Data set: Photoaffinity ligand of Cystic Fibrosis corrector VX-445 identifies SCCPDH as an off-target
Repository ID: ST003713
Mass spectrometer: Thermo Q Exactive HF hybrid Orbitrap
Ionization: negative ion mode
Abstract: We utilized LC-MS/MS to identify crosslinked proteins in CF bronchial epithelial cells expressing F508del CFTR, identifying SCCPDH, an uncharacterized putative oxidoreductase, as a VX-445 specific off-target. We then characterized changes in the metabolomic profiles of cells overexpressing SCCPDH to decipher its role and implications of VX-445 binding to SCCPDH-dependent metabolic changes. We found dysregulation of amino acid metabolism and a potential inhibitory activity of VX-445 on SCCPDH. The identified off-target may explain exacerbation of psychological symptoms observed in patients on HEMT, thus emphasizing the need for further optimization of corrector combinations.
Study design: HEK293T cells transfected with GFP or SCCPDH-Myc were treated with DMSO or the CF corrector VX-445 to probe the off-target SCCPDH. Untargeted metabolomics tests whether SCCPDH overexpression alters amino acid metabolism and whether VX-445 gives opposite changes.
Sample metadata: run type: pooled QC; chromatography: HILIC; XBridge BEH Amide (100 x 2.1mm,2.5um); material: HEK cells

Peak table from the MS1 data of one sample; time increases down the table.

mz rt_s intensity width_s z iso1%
224.909 1 8.5e4 1 - -
307.856 1 6.0e4 3 - -
482.789 2 1.9e5 4 1 17
353.849 2 7.4e4 2 - -
480.794 2 4.0e4 3 - -
326.830 2 1.6e5 3 - -
89.024 2 1.5e5 1 - -
189.931 2 6.4e4 5 1 21
145.941 2 4.1e4 5 - -
147.938 2 3.6e4 4 - -
180.899 2 1.6e5 5 - -
334.864 2 1.1e5 3 - -
136.909 2 7.0e4 4 - -
182.896 2 5.2e4 4 - -
147.941 2 3.7e4 4 - -
316.801 2 3.1e4 3 - -
386.841 2 2.0e5 8 - -
335.862 2 6.5e4 3 - -
628.721 2 3.7e4 3 - -
328.827 2 5.3e4 3 - -
476.776 2 3.6e4 4 - -
308.864 2 5.2e4 3 - -
554.719 2 6.3e4 3 1 20
484.790 2 5.1e4 4 - -
340.854 2 3.6e4 5 - -
486.767 3 9.7e4 6 - -
89.024 9 1.5e5 13 - -
106.041 10 1.8e5 1 - -
164.836 14 4.0e4 23 - -
162.839 16 1.2e5 62 - -
160.841 16 1.2e5 30 - -
106.041 18 1.8e5 1 - -
106.041 23 9.6e4 1 - -
106.041 25 1.0e5 1 - -
106.041 30 1.7e5 1 - -
115.920 31 6.9e4 41 - -
100.933 32 1.6e5 69 - -
106.041 33 1.8e5 2 - -
99.926 33 4.2e4 47 - -
173.926 34 5.0e4 44 - -
144.923 36 6.5e4 44 - -
117.928 37 4.6e4 48 - -
106.041 41 1.7e5 3 - -
106.041 52 9.4e4 1 - -
106.041 57 1.5e5 1 - -
106.041 60 1.8e5 1 - -
106.040 68 1.8e5 1 - -
106.041 69 1.7e5 1 - -
89.024 70 1.5e5 56 - -
489.278 70 1.3e5 5 1 32
603.115 70 4.1e4 4 - -
557.109 70 3.1e4 3 - -
485.069 71 1.7e5 4 1 24
589.063 71 7.1e4 3 1 38
447.092 71 3.2e4 3 - -
596.228 71 8.5e4 5 1 36
403.066 71 8.2e4 4 - -
473.283 71 8.0e4 4 1 31
825.111 71 7.0e4 4 1 42
242.056 71 4.7e4 6 - -
487.021 71 4.4e4 20 - -
150.008 72 1.1e5 5 - -
445.085 72 8.6e4 5 - -
613.113 72 7.8e4 5 1 53
92.022 72 6.2e4 5 - -
421.227 72 5.8e4 4 - -
583.119 72 4.9e4 3 - -
688.133 72 4.8e4 4 - -
93.019 72 3.3e4 5 - -
413.006 72 3.2e4 23 - -
196.996 73 1.3e5 3 - -
74.991 73 1.1e5 5 - -
297.244 73 1.1e5 5 - -
655.070 73 8.5e4 7 1 63
463.096 73 8.0e4 5 - -
195.999 73 5.7e4 3 - -
98.949 73 5.7e4 4 - -
687.133 73 5.2e4 4 - -
627.288 73 4.5e4 4 - -
464.096 73 4.0e4 4 - -
501.053 73 3.8e4 4 - -
230.988 73 3.6e4 23 - -
761.151 73 3.5e4 4 - -
671.100 73 3.1e4 4 - -
307.195 73 3.1e4 3 - -
877.218 73 2.1e5 5 1 79
581.050 73 2.1e5 6 1 47
435.082 73 1.9e5 5 1 38
167.019 73 1.1e5 5 - -
509.101 73 1.1e5 4 1 37
170.028 73 9.0e4 5 - -
479.214 73 8.4e4 8 - -
567.089 73 8.1e4 5 1 49
539.094 73 6.0e4 5 1 39
733.138 73 5.5e4 4 1 69
279.164 73 5.1e4 4 - -
595.103 73 4.8e4 4 - -
250.145 73 4.3e4 5 - -
506.052 73 4.2e4 5 - -
597.081 73 4.1e4 6 - -
